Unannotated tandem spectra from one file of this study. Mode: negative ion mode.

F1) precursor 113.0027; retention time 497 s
Mass	I(rel)
68.9955	100
113.0028	6

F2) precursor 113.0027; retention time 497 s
Mass	I(rel)
68.9955	100
113.0028	10

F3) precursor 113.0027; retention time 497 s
Mass	I(rel)
68.9956	100
113.0028	12

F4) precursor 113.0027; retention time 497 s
Mass	I(rel)
68.9955	100
113.0027	10

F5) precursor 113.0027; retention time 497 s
Mass	I(rel)
68.9956	100
113.0028	6

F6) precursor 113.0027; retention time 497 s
Mass	I(rel)
68.9955	100
113.0028	16

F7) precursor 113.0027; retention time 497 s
Mass	I(rel)
68.9955	100
113.0027	16

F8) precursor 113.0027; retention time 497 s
Mass	I(rel)
68.9955	100
69.0126	20
113.0026	30

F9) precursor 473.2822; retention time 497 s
Mass	I(rel)
205.1599	1
457.2497	1
473.2828	100

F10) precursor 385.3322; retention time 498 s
Mass	I(rel)
72.9930	12
385.3324	100

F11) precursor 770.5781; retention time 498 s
Mass	I(rel)
770.5782	100

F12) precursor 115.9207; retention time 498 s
Mass	I(rel)
99.9259	18
115.9208	100

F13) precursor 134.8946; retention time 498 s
Mass	I(rel)
99.9257	2
134.8947	100

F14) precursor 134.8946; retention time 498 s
Mass	I(rel)
99.9255	2
134.8944	100

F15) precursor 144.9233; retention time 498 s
Mass	I(rel)
142.9288	5
144.9233	100

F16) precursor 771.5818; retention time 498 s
Mass	I(rel)
770.5784	100
771.5818	47

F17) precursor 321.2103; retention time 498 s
Mass	I(rel)
96.9602	25
321.2104	100

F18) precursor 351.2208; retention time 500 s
Mass	I(rel)
96.9601	13
351.2215	100

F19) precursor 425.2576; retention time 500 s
Mass	I(rel)
425.2577	100

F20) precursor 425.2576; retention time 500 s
Mass	I(rel)
96.9602	18
381.3167	4
425.2573	100

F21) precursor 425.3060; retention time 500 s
Mass	I(rel)
381.3166	65
425.3088	100

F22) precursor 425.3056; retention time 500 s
Mass	I(rel)
99.9257	30
100.9335	18
112.9856	8
113.0027	5
113.9262	5
114.9340	4
115.9207	100
116.9210	12
116.9284	82
117.9285	9
134.8946	48
135.8946	6
136.8916	15
144.9233	22
150.8894	5

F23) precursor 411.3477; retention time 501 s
Mass	I(rel)
72.9929	28
411.3480	100

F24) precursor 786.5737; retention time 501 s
Mass	I(rel)
786.5735	100

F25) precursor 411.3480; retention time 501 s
Mass	I(rel)
411.3481	100

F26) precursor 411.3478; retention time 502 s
Mass	I(rel)
72.9930	13
411.3482	100

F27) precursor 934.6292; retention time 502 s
Mass	I(rel)
130.0873	23
242.1875	9
328.1885	7
342.2040	6
470.3238	100
934.6299	84

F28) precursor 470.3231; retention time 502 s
Mass	I(rel)
470.3230	100

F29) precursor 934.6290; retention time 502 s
Mass	I(rel)
130.0873	23
242.1873	9
328.1876	6
342.2038	6
470.3236	100
934.6300	83

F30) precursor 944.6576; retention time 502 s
Mass	I(rel)
944.6573	100
